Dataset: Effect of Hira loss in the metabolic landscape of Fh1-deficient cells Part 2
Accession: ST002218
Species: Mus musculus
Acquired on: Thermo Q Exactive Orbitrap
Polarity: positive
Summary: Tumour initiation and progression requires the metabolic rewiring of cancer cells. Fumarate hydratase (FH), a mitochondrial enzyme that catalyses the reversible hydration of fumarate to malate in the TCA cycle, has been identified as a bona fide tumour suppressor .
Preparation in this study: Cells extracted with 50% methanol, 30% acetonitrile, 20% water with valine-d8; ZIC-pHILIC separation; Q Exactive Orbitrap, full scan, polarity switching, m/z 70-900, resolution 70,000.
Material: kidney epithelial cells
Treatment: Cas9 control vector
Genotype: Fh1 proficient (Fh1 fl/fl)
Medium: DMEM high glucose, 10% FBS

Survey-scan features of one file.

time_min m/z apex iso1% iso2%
10.75 193.134 1.9e5 - -
10.75 148.097 1.5e5 - -
10.75 268.104 1.4e5 - -
10.75 122.081 1.4e5 - -
10.77 213.094 1.1e6 - -
10.77 118.061 8.3e5 - -
10.77 270.148 7.8e5 - -
10.77 389.178 6.9e5 - -
10.77 541.160 3.3e5 - -
10.77 88.112 3.2e5 - -
10.77 204.134 3.0e5 - -
10.77 350.121 2.6e5 - -
10.77 198.089 2.6e5 - -
10.77 117.066 2.4e5 - -
10.77 323.144 2.3e5 - -
10.77 158.081 2.1e5 - -
10.77 122.096 1.8e5 - -
10.77 215.023 1.6e5 - -
10.77 731.052 1.5e5 - -
10.77 202.071 1.5e5 - -
10.77 254.994 1.3e5 - -
10.79 88.039 1.5e6 - -
10.79 136.062 1.3e6 - -
10.79 430.185 4.5e5 - -
10.79 401.195 2.7e5 - -
10.79 317.137 2.3e5 - -
10.79 875.202 2.3e5 - -
10.79 168.069 2.1e5 - -
10.79 332.069 1.6e5 - -
10.79 439.210 1.4e5 - -
10.81 212.103 9.8e5 - -
10.81 542.068 8.5e5 21 -
10.81 212.081 7.0e5 - -
10.81 144.982 7.0e5 - -
10.81 212.011 5.1e5 - -
10.81 212.177 3.9e5 - -
10.81 305.251 2.9e5 - -
10.81 160.097 2.9e5 - -
10.81 391.284 2.8e5 - -
10.81 73.789 2.7e5 - -
10.81 344.034 2.6e5 - -
10.81 329.148 2.5e5 - -
10.81 524.058 2.1e5 - -
10.81 164.067 1.3e5 - -
10.83 118.061 1.4e6 - -
10.83 233.059 6.4e5 - -
10.83 272.172 6.0e5 - -
10.83 428.036 4.5e5 - -
10.83 73.790 4.3e5 - -
10.83 146.980 4.1e5 - -
10.83 572.270 2.7e5 - -
10.83 244.166 2.5e5 - -
10.83 469.070 2.4e5 - -
10.83 130.086 2.1e5 - -
10.83 889.249 2.0e5 - -
10.83 177.054 1.5e5 - -
10.83 290.080 1.3e5 - -
10.85 361.172 5.1e5 - -
10.85 157.170 5.0e5 - -
10.85 400.244 4.7e5 - -
10.85 84.081 2.2e5 - -
10.85 247.093 2.2e5 - -
10.85 501.168 2.1e5 - -
10.85 245.059 1.4e5 - -
10.87 212.064 4.1e5 - -
10.87 298.096 3.8e5 - -
10.87 831.030 3.7e5 - -
10.87 77.022 3.3e5 - -
10.87 220.082 2.7e5 - -
10.87 212.124 2.7e5 - -
10.87 288.253 2.5e5 - -
10.87 830.230 2.3e5 - -
10.87 228.123 2.2e5 - -
10.87 404.236 2.0e5 - -
10.89 148.009 3.3e5 - -
10.89 830.862 3.3e5 - -
10.89 162.022 3.2e5 - -
10.89 306.075 3.0e5 - -
10.89 76.021 2.5e5 - -
10.89 257.149 2.4e5 - -
10.89 313.175 2.4e5 - -
10.89 150.076 2.0e5 - -
10.89 117.091 1.9e5 - -
10.89 224.128 1.8e5 - -
10.89 487.207 1.7e5 - -
10.92 427.151 1.2e6 9 -
10.92 637.156 6.0e5 32 -
10.92 308.067 3.8e5 - -
10.92 520.332 3.0e5 - -
10.92 131.107 2.7e5 - -
10.92 139.015 2.3e5 - -
10.92 76.019 1.3e5 - -
10.94 198.052 1.1e6 - -
10.94 76.039 6.5e5 - -
10.94 473.119 6.2e5 - -
10.94 830.033 4.9e5 - -
10.94 81.045 3.0e5 - -
10.94 738.201 2.8e5 - -
10.94 536.165 2.7e5 - -
10.94 419.188 2.6e5 - -
